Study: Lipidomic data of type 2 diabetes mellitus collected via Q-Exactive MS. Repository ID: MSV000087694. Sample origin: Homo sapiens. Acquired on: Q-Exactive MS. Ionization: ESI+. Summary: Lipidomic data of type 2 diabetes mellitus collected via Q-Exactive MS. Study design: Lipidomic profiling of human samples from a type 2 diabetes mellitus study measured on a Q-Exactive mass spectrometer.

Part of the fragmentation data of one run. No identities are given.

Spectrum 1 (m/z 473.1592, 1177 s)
[
237.0829 = 90.5
195.0361 = 100.0
134.9785 = 7.0
116.9683 = 82.1
]

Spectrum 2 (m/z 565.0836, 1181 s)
[
371.0543 = 78.4
329.0071 = 8.9
310.9969 = 6.1
268.9499 = 6.9
195.0361 = 100.0
118.9838 = 4.1
116.9682 = 57.3
]

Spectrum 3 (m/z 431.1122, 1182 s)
[
237.0829 = 74.2
195.0362 = 100.0
134.9785 = 5.3
116.9683 = 81.3
]

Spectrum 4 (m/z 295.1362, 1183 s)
[
277.2176 = 5.7
237.0829 = 64.7
195.0363 = 100.0
116.9683 = 80.0
59.0612 = 7.8
]

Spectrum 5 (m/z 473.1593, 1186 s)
[
237.0829 = 70.1
195.0361 = 100.0
134.9785 = 7.3
116.9683 = 89.2
]

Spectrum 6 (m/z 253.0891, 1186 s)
[
211.0308 = 9.2
195.0361 = 40.8
168.9839 = 80.7
150.9731 = 4.8
150.9559 = 5.1
132.9630 = 25.0
126.9372 = 17.8
116.9682 = 47.2
108.9269 = 100.0
59.0612 = 87.6
]

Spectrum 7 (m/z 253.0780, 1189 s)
[
211.0310 = 11.3
195.0362 = 36.5
168.9840 = 78.7
150.9735 = 4.7
132.9631 = 22.2
126.9372 = 17.1
116.9683 = 35.8
108.9269 = 100.0
59.0612 = 73.1
]

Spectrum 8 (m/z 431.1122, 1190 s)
[
237.0829 = 77.2
195.0361 = 100.0
134.9787 = 5.2
116.9682 = 79.2
]

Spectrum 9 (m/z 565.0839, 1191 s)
[
371.0543 = 65.7
329.0070 = 9.3
310.9969 = 5.4
268.9497 = 6.0
195.0361 = 100.0
116.9682 = 51.2
]

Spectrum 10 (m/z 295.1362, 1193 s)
[
277.2154 = 5.1
237.0828 = 62.2
195.0361 = 100.0
116.9682 = 72.0
59.0612 = 8.0
]

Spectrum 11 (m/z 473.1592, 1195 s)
[
237.0827 = 74.8
195.0361 = 100.0
134.9785 = 6.5
116.9682 = 81.8
]

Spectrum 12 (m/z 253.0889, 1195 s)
[
211.0309 = 9.5
195.0361 = 30.3
168.9840 = 78.2
150.9734 = 4.6
132.9629 = 21.2
126.9371 = 19.2
116.9682 = 32.7
108.9269 = 100.0
59.0612 = 62.8
]

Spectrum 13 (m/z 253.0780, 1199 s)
[
211.0310 = 10.9
195.0361 = 35.4
168.9839 = 82.8
150.9737 = 6.3
132.9630 = 23.7
126.9372 = 18.1
116.9682 = 38.2
108.9269 = 100.0
59.0612 = 68.3
]

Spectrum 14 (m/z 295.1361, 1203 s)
[
237.0829 = 71.3
195.0363 = 100.0
134.9788 = 4.6
116.9683 = 82.7
92.0227 = 6.2
59.0611 = 7.2
]

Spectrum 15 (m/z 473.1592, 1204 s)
[
237.0828 = 78.2
195.0361 = 100.0
134.9786 = 6.0
116.9682 = 82.9
]

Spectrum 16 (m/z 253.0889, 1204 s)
[
211.0308 = 13.0
195.0361 = 34.2
168.9839 = 87.7
150.9734 = 5.0
132.9629 = 23.4
126.9372 = 19.6
116.9682 = 38.8
108.9269 = 100.0
59.0612 = 70.3
]

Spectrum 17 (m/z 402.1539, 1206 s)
[
402.1554 = 16.7
375.1501 = 10.8
374.1472 = 100.0
257.0895 = 9.1
241.0946 = 22.5
216.0630 = 9.5
212.0686 = 10.5
173.0209 = 10.4
83.0610 = 12.8
70.0533 = 16.4
]

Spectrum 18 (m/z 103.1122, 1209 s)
[
92.0262 = 5.4
92.0207 = 15.5
74.0972 = 36.1
61.0292 = 100.0
60.0533 = 17.0
60.0453 = 30.4
59.0500 = 9.5
58.0659 = 8.3
53.0031 = 23.3
]

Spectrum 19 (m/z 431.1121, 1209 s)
[
237.0829 = 78.4
195.0361 = 100.0
134.9786 = 5.3
116.9682 = 83.2
]

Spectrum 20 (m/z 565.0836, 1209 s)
[
371.0543 = 69.9
329.0071 = 9.1
310.9965 = 5.6
268.9493 = 6.2
195.0361 = 100.0
116.9682 = 55.9
]

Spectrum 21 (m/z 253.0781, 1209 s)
[
211.0308 = 11.7
195.0361 = 29.0
168.9840 = 82.1
150.9559 = 4.1
132.9630 = 21.3
126.9372 = 15.4
116.9682 = 35.5
108.9269 = 100.0
59.0612 = 61.8
]

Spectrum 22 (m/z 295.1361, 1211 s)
[
237.0828 = 69.8
195.0361 = 100.0
134.9787 = 5.0
116.9682 = 76.4
59.0613 = 7.9
]

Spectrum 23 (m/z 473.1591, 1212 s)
[
237.0829 = 89.9
195.0361 = 100.0
134.9786 = 5.4
116.9682 = 87.3
]

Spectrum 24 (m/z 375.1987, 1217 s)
[
306.9879 = 7.4
238.9999 = 24.2
237.0831 = 6.2
195.0360 = 8.2
139.1230 = 100.0
116.9682 = 9.3
92.0228 = 11.1
]

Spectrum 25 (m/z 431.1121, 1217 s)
[
237.0827 = 65.8
195.0360 = 100.0
134.9786 = 5.1
116.9682 = 68.6
]

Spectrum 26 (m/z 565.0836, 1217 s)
[
371.0540 = 80.7
329.0068 = 8.9
310.9965 = 5.9
268.9495 = 7.5
195.0360 = 100.0
118.9837 = 4.3
116.9682 = 60.6
]

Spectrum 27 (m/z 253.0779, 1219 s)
[
211.0310 = 10.3
195.0361 = 25.3
168.9839 = 85.3
150.9734 = 4.7
132.9630 = 23.3
126.9372 = 18.5
116.9682 = 31.1
108.9268 = 100.0
59.0612 = 57.7
]

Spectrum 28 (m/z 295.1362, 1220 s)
[
237.0828 = 63.3
195.0361 = 100.0
134.9786 = 4.1
116.9682 = 73.1
59.0611 = 5.7
]

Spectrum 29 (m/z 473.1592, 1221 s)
[
237.0829 = 69.8
195.0362 = 100.0
134.9786 = 5.7
116.9683 = 70.9
]

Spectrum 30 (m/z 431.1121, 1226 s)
[
237.0829 = 70.6
195.0361 = 100.0
134.9785 = 5.0
116.9682 = 80.8
]

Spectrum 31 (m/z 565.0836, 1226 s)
[
371.0543 = 62.7
329.0070 = 9.7
310.9964 = 5.7
268.9494 = 7.1
195.0362 = 100.0
118.9839 = 4.0
116.9683 = 60.0
]

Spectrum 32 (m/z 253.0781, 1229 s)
[
211.0310 = 12.4
195.0362 = 24.0
168.9840 = 82.5
150.9734 = 5.1
132.9631 = 19.6
126.9372 = 19.4
116.9683 = 28.1
108.9269 = 100.0
59.0612 = 52.9
]

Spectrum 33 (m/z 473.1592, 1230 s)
[
237.0829 = 82.2
195.0362 = 100.0
152.9890 = 4.5
134.9787 = 6.3
116.9683 = 70.6
]

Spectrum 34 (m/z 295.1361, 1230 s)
[
237.0829 = 82.8
195.0361 = 100.0
134.9788 = 4.2
116.9683 = 71.9
59.0613 = 8.1
]

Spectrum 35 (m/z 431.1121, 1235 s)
[
237.0828 = 85.8
195.0361 = 100.0
134.9785 = 5.7
116.9682 = 86.8
]

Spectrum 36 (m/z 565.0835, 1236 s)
[
371.0542 = 66.6
329.0069 = 9.4
310.9963 = 5.9
268.9497 = 7.1
195.0361 = 100.0
116.9682 = 59.8
]

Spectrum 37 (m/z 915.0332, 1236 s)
[
915.0355 = 100.0
709.8059 = 1.7
661.2794 = 1.7
607.6937 = 1.7
606.6959 = 3.3
469.3299 = 2.0
336.7349 = 2.1
92.0217 = 10.7
85.1020 = 1.7
71.0866 = 2.4
]

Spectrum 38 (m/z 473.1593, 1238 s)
[
237.0828 = 83.1
195.0361 = 100.0
134.9786 = 5.5
116.9682 = 72.6
]

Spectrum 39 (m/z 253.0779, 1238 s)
[
211.0308 = 11.9
195.0362 = 25.5
168.9839 = 82.1
150.9733 = 5.2
132.9630 = 21.4
126.9372 = 18.9
116.9682 = 28.0
108.9269 = 100.0
59.0612 = 51.4
]

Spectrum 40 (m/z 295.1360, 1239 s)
[
237.0827 = 76.8
195.0361 = 100.0
134.9785 = 6.3
116.9682 = 76.4
90.9771 = 5.0
59.0613 = 6.5
]

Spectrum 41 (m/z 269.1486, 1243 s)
[
269.1477 = 40.8
242.1371 = 81.4
215.1265 = 100.0
209.0214 = 18.3
188.1156 = 13.4
187.0951 = 9.2
160.0843 = 20.4
116.9682 = 12.4
111.0919 = 11.7
56.0503 = 41.3
]

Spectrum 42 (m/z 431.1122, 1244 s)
[
237.0828 = 64.5
195.0361 = 100.0
134.9786 = 5.4
116.9682 = 81.7
]

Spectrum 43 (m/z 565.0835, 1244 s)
[
371.0542 = 68.2
329.0075 = 7.6
310.9970 = 5.1
268.9499 = 7.5
195.0361 = 100.0
118.9840 = 4.4
116.9682 = 57.6
]

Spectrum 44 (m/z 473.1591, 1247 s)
[
237.0829 = 81.0
195.0362 = 100.0
134.9785 = 5.6
116.9683 = 86.4
]

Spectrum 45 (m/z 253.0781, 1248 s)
[
211.0310 = 12.5
195.0362 = 22.3
168.9839 = 84.7
150.9731 = 4.6
132.9630 = 23.6
126.9371 = 17.2
116.9682 = 25.9
108.9269 = 100.0
59.0612 = 47.8
]

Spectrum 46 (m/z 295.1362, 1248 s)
[
237.0827 = 70.1
195.0361 = 100.0
134.9784 = 4.5
116.9682 = 71.2
59.0612 = 5.7
]

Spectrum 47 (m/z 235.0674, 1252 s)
[
235.0669 = 12.1
195.0361 = 17.9
193.0205 = 100.0
156.9993 = 44.6
132.9630 = 36.5
130.9839 = 7.1
128.9681 = 9.8
116.9682 = 23.5
114.9526 = 23.3
108.9269 = 12.9
]

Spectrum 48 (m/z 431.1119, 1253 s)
[
237.0828 = 77.0
195.0361 = 100.0
134.9785 = 5.8
116.9682 = 84.8
]

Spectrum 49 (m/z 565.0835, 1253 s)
[
371.0542 = 56.9
329.0075 = 8.2
310.9970 = 6.2
268.9499 = 6.1
195.0360 = 100.0
116.9682 = 54.3
]

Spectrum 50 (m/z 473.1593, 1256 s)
[
237.0827 = 74.9
195.0361 = 100.0
134.9785 = 5.5
116.9682 = 79.0
]

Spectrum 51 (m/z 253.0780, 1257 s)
[
211.0308 = 10.5
195.0360 = 22.0
168.9839 = 79.3
150.9732 = 4.2
132.9629 = 21.9
126.9371 = 18.4
116.9682 = 24.3
108.9268 = 100.0
59.0612 = 46.0
]

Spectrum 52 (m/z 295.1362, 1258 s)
[
237.0827 = 72.6
195.0361 = 100.0
134.9785 = 5.7
116.9682 = 68.6
90.9771 = 4.4
59.0611 = 6.8
]

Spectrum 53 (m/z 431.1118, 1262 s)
[
237.0828 = 76.1
195.0361 = 100.0
134.9785 = 5.7
116.9682 = 85.3
]

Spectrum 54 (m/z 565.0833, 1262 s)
[
371.0541 = 68.8
329.0072 = 10.1
310.9968 = 6.1
268.9494 = 7.4
195.0361 = 100.0
116.9682 = 55.2
]

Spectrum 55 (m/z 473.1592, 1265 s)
[
237.0828 = 78.3
195.0361 = 100.0
134.9785 = 6.7
116.9682 = 85.4
]

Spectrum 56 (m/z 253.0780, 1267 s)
[
211.0309 = 11.3
195.0362 = 23.4
168.9840 = 86.7
150.9734 = 5.0
132.9630 = 26.3
126.9373 = 18.4
116.9682 = 27.8
108.9269 = 100.0
59.0612 = 50.4
]

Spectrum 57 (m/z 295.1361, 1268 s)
[
238.0867 = 4.2
237.0829 = 78.5
195.0362 = 100.0
134.9788 = 5.3
116.9682 = 67.0
90.9771 = 4.4
59.0611 = 5.5
]

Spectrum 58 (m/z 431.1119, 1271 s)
[
237.0828 = 63.5
195.0361 = 100.0
134.9787 = 5.0
116.9682 = 81.8
]

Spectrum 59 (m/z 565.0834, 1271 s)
[
371.0542 = 64.7
329.0075 = 8.9
310.9962 = 5.6
268.9493 = 5.6
195.0361 = 100.0
116.9682 = 53.3
]

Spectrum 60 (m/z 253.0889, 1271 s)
[
211.0307 = 11.0
195.0361 = 30.5
168.9839 = 83.9
150.9736 = 4.9
132.9630 = 21.7
126.9371 = 19.0
116.9682 = 32.3
108.9269 = 100.0
59.0612 = 62.7
]

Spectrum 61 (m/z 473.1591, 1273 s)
[
238.0856 = 4.5
237.0827 = 90.8
195.0360 = 100.0
134.9783 = 5.8
116.9681 = 88.3
]

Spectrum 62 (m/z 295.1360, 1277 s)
[
237.0828 = 76.3
195.0361 = 100.0
116.9682 = 74.5
90.9772 = 6.8
59.0612 = 7.9
]

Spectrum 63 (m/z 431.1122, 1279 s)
[
237.0829 = 59.1
195.0362 = 100.0
134.9787 = 4.6
116.9683 = 88.4
]

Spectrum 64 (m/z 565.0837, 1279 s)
[
371.0543 = 69.2
329.0072 = 11.0
310.9968 = 5.9
268.9496 = 6.8
195.0362 = 100.0
118.9838 = 4.0
116.9683 = 59.0
]

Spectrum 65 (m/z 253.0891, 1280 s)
[
211.0310 = 6.5
195.0362 = 48.6
168.9840 = 54.6
150.9735 = 4.3
132.9631 = 17.2
126.9373 = 11.9
116.9683 = 45.8
108.9269 = 66.7
59.0612 = 100.0
]

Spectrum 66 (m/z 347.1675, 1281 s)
[
237.0834 = 64.3
221.9790 = 5.6
195.0359 = 80.1
116.9684 = 74.1
111.0920 = 100.0
92.0204 = 19.1
]

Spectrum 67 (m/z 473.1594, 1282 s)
[
413.2677 = 6.4
237.0828 = 77.3
195.0362 = 100.0
152.9889 = 4.5
134.9784 = 6.5
116.9682 = 94.3
59.0613 = 4.3
]

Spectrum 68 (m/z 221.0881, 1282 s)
[
221.0894 = 69.5
179.0416 = 11.8
178.1224 = 6.3
161.0306 = 39.7
136.9940 = 7.2
118.9838 = 100.0
116.9681 = 8.4
104.9683 = 9.1
90.9526 = 5.5
]

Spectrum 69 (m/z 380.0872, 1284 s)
[
195.0362 = 100.0
186.0582 = 57.7
116.9682 = 74.2
92.0216 = 8.8
]

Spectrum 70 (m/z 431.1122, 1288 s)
[
237.0829 = 86.9
195.0361 = 100.0
134.9787 = 6.3
116.9682 = 87.8
90.9771 = 5.4
]

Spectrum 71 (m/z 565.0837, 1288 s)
[
371.0542 = 61.2
329.0071 = 10.0
310.9960 = 5.4
268.9494 = 7.8
195.0361 = 100.0
184.8560 = 4.5
116.9682 = 63.6
89.0603 = 5.2
]

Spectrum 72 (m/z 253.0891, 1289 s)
[
211.0310 = 5.1
195.0362 = 44.0
168.9839 = 34.9
132.9630 = 12.0
126.9373 = 6.8
116.9682 = 48.3
108.9269 = 46.8
60.0563 = 4.2
59.0612 = 100.0
]

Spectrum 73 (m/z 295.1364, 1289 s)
[
245.3105 = 6.1
237.0833 = 63.8
235.2668 = 5.5
199.8643 = 6.7
195.0361 = 100.0
158.9644 = 8.8
125.9502 = 5.4
116.9683 = 80.5
92.0224 = 6.4
90.9771 = 37.8
]

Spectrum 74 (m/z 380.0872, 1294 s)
[
327.0246 = 4.2
195.0361 = 100.0
186.0582 = 61.2
116.9681 = 76.8
92.0192 = 4.3
89.0601 = 7.0
]

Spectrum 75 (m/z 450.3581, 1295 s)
[
149.0233 = 24.5
92.0221 = 5.0
71.0862 = 5.8
60.0816 = 100.0
59.0613 = 26.1
]

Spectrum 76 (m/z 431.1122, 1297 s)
[
237.0828 = 89.1
195.0361 = 100.0
134.9786 = 6.8
116.9682 = 87.6
]

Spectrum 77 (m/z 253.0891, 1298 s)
[
195.0362 = 43.0
168.9839 = 23.4
132.9629 = 9.7
126.9373 = 6.2
116.9682 = 42.9
108.9269 = 31.3
59.0612 = 100.0
]

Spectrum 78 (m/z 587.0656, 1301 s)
[
554.9906 = 5.0
393.0355 = 100.0
376.9922 = 5.5
324.9376 = 5.6
231.0804 = 4.7
217.0179 = 86.6
195.0361 = 23.0
116.9684 = 20.4
]

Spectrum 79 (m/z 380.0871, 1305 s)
[
287.0661 = 5.9
195.0362 = 100.0
186.0581 = 67.2
164.9207 = 10.0
116.9684 = 82.1
92.0230 = 5.8
89.0604 = 7.9
78.0605 = 5.4
]

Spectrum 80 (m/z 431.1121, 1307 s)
[
237.0829 = 89.9
195.0362 = 93.6
134.9788 = 9.1
116.9682 = 100.0
]

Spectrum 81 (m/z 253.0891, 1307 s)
[
195.0362 = 46.8
168.9841 = 19.6
132.9632 = 7.3
126.9370 = 4.4
116.9682 = 39.8
108.9269 = 26.4
59.0612 = 100.0
]

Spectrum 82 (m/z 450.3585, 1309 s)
[
149.0234 = 28.5
60.0816 = 100.0
59.0612 = 29.4
]

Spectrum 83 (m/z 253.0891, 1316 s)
[
195.0360 = 47.1
168.9839 = 15.2
132.9630 = 6.5
116.9682 = 38.0
108.9268 = 23.5
59.0612 = 100.0
]

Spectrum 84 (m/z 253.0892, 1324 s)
[
195.0362 = 42.7
168.9839 = 18.8
132.9630 = 5.4
116.9682 = 46.0
108.9269 = 25.0
59.0612 = 100.0
]

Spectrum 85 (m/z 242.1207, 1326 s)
[
242.1204 = 100.0
158.0127 = 11.3
140.0019 = 11.1
135.0328 = 3.2
134.9966 = 8.8
117.0224 = 2.6
116.9861 = 24.8
106.0655 = 31.9
98.9759 = 40.8
92.0229 = 7.5
]

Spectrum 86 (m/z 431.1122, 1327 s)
[
356.9877 = 5.1
237.0829 = 85.9
210.0851 = 5.4
195.0360 = 88.9
182.8782 = 5.3
134.9791 = 5.0
116.9683 = 100.0
64.9363 = 4.6
]

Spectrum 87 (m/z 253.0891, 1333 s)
[
195.0362 = 47.0
168.9838 = 18.7
132.9628 = 8.9
116.9682 = 45.4
108.9269 = 23.7
59.0612 = 100.0
]

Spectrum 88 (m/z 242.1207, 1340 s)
[
242.1204 = 100.0
158.0123 = 10.8
140.0018 = 8.4
135.0329 = 3.2
134.9964 = 8.7
117.0227 = 2.6
116.9861 = 15.4
106.0655 = 25.0
98.9758 = 39.0
92.0237 = 3.1
]

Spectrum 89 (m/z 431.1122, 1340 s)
[
307.7000 = 7.3
302.9369 = 6.3
263.7709 = 5.9
237.0822 = 73.5
224.2599 = 6.2
195.0359 = 83.1
116.9682 = 100.0
85.0655 = 7.5
54.9752 = 5.0
51.0191 = 4.6
]

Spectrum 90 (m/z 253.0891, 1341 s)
[
195.0360 = 46.7
168.9838 = 20.5
132.9628 = 7.9
116.9682 = 46.6
108.9268 = 23.9
59.0612 = 100.0
]

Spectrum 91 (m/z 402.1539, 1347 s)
[
402.1543 = 20.9
375.1502 = 11.2
374.1472 = 100.0
267.0748 = 5.0
241.0950 = 16.1
229.0944 = 6.4
212.0685 = 4.8
173.0208 = 5.9
83.0609 = 12.9
70.0532 = 16.0
]

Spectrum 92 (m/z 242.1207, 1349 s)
[
242.1206 = 100.0
158.0124 = 9.5
140.0021 = 3.7
135.0330 = 2.7
134.9963 = 6.7
117.0224 = 3.3
116.9862 = 18.9
106.0655 = 29.9
98.9759 = 32.0
92.0232 = 5.2
]

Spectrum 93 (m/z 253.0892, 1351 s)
[
195.0362 = 47.2
168.9839 = 13.3
132.9630 = 9.1
126.9374 = 4.6
116.9683 = 44.3
108.9269 = 23.6
59.0613 = 100.0
]

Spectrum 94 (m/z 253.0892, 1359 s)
[
195.0361 = 44.4
168.9840 = 20.2
132.9630 = 7.8
126.9375 = 5.0
116.9683 = 39.7
108.9268 = 26.0
92.0213 = 4.1
59.0612 = 100.0
]

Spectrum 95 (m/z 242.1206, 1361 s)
[
242.1204 = 100.0
214.0898 = 3.0
177.0434 = 2.0
158.0128 = 12.3
140.0018 = 9.6
134.9964 = 4.0
117.0226 = 2.5
116.9862 = 18.7
106.0655 = 26.1
98.9758 = 33.3
]

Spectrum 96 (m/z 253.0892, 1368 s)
[
195.0362 = 45.8
168.9841 = 17.3
132.9630 = 7.2
126.9372 = 4.3
116.9683 = 39.6
108.9269 = 24.3
59.0612 = 100.0
]

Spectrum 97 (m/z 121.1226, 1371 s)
[
105.0697 = 62.9
93.0451 = 95.5
65.0397 = 56.3
61.0294 = 70.8
60.9908 = 51.1
60.0532 = 67.4
60.0452 = 100.0
59.0500 = 64.9
53.0029 = 86.3
]

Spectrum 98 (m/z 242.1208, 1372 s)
[
242.1204 = 100.0
196.0790 = 2.8
158.0120 = 7.7
140.0017 = 1.6
134.9967 = 3.7
116.9860 = 19.2
106.0655 = 27.4
98.9758 = 35.1
92.0216 = 2.8
56.9654 = 1.7
]

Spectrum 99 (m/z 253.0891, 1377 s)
[
195.0361 = 40.4
168.9837 = 18.3
132.9628 = 7.3
126.9373 = 5.1
116.9682 = 40.2
108.9269 = 24.8
59.0612 = 100.0
]

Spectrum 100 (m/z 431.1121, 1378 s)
[
400.3523 = 7.5
339.0937 = 7.6
287.7966 = 6.8
237.0828 = 82.2
195.0357 = 91.4
140.1131 = 6.4
134.9787 = 6.4
117.9895 = 6.7
116.9681 = 100.0
85.0652 = 5.7
]
